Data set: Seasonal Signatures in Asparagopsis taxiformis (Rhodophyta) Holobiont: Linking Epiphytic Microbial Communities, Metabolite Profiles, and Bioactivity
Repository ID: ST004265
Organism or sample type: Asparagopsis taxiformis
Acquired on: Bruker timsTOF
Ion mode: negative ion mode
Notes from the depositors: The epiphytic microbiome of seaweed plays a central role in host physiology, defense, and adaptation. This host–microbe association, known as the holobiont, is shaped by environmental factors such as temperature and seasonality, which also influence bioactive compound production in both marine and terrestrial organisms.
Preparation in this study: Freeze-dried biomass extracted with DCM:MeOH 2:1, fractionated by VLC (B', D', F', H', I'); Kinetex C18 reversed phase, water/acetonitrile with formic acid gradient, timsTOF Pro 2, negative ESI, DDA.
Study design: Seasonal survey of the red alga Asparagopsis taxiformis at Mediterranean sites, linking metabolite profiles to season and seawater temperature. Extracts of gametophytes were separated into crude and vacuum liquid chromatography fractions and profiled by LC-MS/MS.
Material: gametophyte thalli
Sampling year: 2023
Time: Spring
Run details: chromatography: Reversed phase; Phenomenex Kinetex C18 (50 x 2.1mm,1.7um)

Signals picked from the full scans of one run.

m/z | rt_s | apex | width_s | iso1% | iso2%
355.322 | 542 | 5.6e4 | 7 | 23 | -
493.335 | 542 | 2.5e4 | 6 | 38 | -
680.317 | 542 | 4.4e3 | 33 | 39 | -
761.451 | 542 | 4.3e3 | 8 | 32 | -
465.341 | 542 | 4.2e3 | 9 | - | -
700.324 | 545 | 3.1e4 | 33 | 29 | 6
633.528 | 545 | 8.5e3 | 9 | 51 | -
303.233 | 547 | 1.5e5 | 9 | 22 | -
721.456 | 547 | 2.6e4 | 6 | 41 | -
405.304 | 547 | 2.3e4 | 6 | - | -
281.249 | 549 | 1.4e6 | 9 | 20 | 2
655.421 | 549 | 8.9e4 | 6 | 46 | 10
611.544 | 549 | 3.2e4 | 11 | 47 | 14
563.398 | 549 | 2.3e4 | 9 | 35 | -
331.057 | 549 | 1.3e4 | 9 | - | -
691.398 | 549 | 9.8e3 | 6 | - | -
699.296 | 549 | 4.5e3 | 7 | - | -
755.640 | 549 | 4.5e3 | 9 | - | -
983.405 | 549 | 4.5e3 | 19 | - | -
295.264 | 551 | 1.8e4 | 11 | 19 | -
604.461 | 551 | 1.8e4 | 7 | 39 | -
787.468 | 551 | 1.1e4 | 7 | 46 | -
737.451 | 553 | 1.3e5 | 6 | 41 | 13
461.363 | 553 | 2.3e4 | 7 | - | -
604.425 | 553 | 2.0e4 | 7 | - | -
921.389 | 553 | 5.3e3 | 7 | - | -
479.357 | 553 | 4.5e3 | 11 | - | -
499.364 | 555 | 1.3e4 | 9 | - | -
618.440 | 555 | 9.6e3 | 8 | - | -
763.466 | 557 | 4.8e4 | 8 | 48 | 18
695.311 | 557 | 2.8e4 | 8 | - | -
407.265 | 559 | 9.2e4 | 63 | 30 | 10
415.306 | 559 | 4.1e4 | 8 | 29 | -
606.441 | 559 | 1.9e4 | 8 | 44 | -
401.291 | 559 | 1.1e4 | 9 | - | -
419.319 | 559 | 8.8e3 | 8 | - | -
813.483 | 559 | 7.4e3 | 9 | - | -
560.400 | 559 | 5.5e3 | 6 | - | -
443.242 | 560 | 2.2e4 | 55 | 31 | 41
633.476 | 560 | 7.8e3 | 6 | - | -
574.451 | 560 | 7.5e3 | 8 | 36 | -
845.391 | 560 | 5.5e3 | 9 | - | -
843.392 | 560 | 5.1e3 | 9 | - | -
467.286 | 562 | 3.0e4 | 54 | 32 | 14
307.264 | 562 | 1.5e4 | 9 | 28 | -
589.414 | 562 | 1.2e4 | 8 | 40 | -
789.481 | 562 | 1.1e4 | 9 | 50 | 23
525.380 | 562 | 5.4e3 | 8 | - | -
493.371 | 562 | 4.5e3 | 11 | - | -
577.414 | 564 | 1.7e4 | 11 | 35 | -
172.911 | 564 | 1.2e4 | 9 | - | -
751.466 | 564 | 9.3e3 | 6 | - | -
997.419 | 564 | 6.1e3 | 11 | 46 | -
269.249 | 566 | 2.2e5 | 9 | 19 | 2
839.497 | 566 | 1.9e5 | 8 | 46 | 17
599.543 | 566 | 8.2e3 | 9 | 42 | -
433.335 | 568 | 8.3e3 | 9 | - | -
667.442 | 568 | 5.1e3 | 11 | - | -
479.374 | 570 | 6.7e4 | 6 | 31 | -
453.271 | 570 | 2.5e4 | 39 | 32 | 12
561.419 | 570 | 1.6e4 | 9 | - | -
491.374 | 570 | 6.1e3 | 6 | - | -
721.440 | 570 | 4.9e3 | 15 | - | -
591.430 | 572 | 4.7e4 | 9 | 37 | 12
547.404 | 572 | 3.1e4 | 11 | 38 | -
658.277 | 572 | 1.7e4 | 13 | 32 | -
1001.370 | 572 | 1.4e4 | 11 | 44 | 48
672.292 | 572 | 1.1e4 | 13 | 33 | -
735.453 | 572 | 1.1e4 | 7 | - | -
305.248 | 572 | 9.4e3 | 9 | 23 | -
949.420 | 572 | 8.4e3 | 6 | - | -
572.435 | 572 | 8.0e3 | 7 | - | -
559.403 | 572 | 5.7e3 | 9 | - | -
715.457 | 572 | 4.8e3 | 13 | 58 | -
242.176 | 574 | 1.2e4 | 13 | 13 | -
765.482 | 575 | 1.2e6 | 7 | 43 | 14
470.968 | 575 | 8.5e3 | 11 | - | -
395.317 | 577 | 8.1e3 | 9 | - | -
791.498 | 579 | 6.6e4 | 7 | 42 | 19
575.435 | 579 | 3.0e4 | 7 | 39 | -
841.512 | 579 | 1.9e4 | 8 | 50 | 21
157.124 | 579 | 7.6e3 | 15 | - | -
602.446 | 579 | 7.4e3 | 9 | - | -
295.264 | 581 | 1.4e5 | 11 | 21 | -
573.419 | 581 | 1.7e4 | 8 | 38 | -
567.390 | 581 | 1.5e4 | 9 | 33 | -
600.466 | 581 | 1.0e4 | 8 | 37 | -
625.559 | 581 | 5.7e3 | 9 | 43 | -
561.419 | 583 | 4.1e4 | 9 | 34 | 11
223.028 | 583 | 8.9e3 | 8 | - | -
369.301 | 585 | 3.6e4 | 9 | 23 | -
605.445 | 585 | 8.0e3 | 9 | - | -
339.327 | 585 | 6.6e3 | 11 | 29 | -
509.261 | 585 | 5.9e3 | 122 | - | -
651.448 | 585 | 4.2e3 | 9 | - | -
779.497 | 587 | 1.6e4 | 6 | - | -
686.308 | 588 | 1.9e5 | 16 | 31 | 5
700.323 | 588 | 1.0e5 | 18 | 33 | 6
616.461 | 588 | 1.7e4 | 8 | - | -
640.303 | 588 | 1.4e4 | 14 | 35 | -
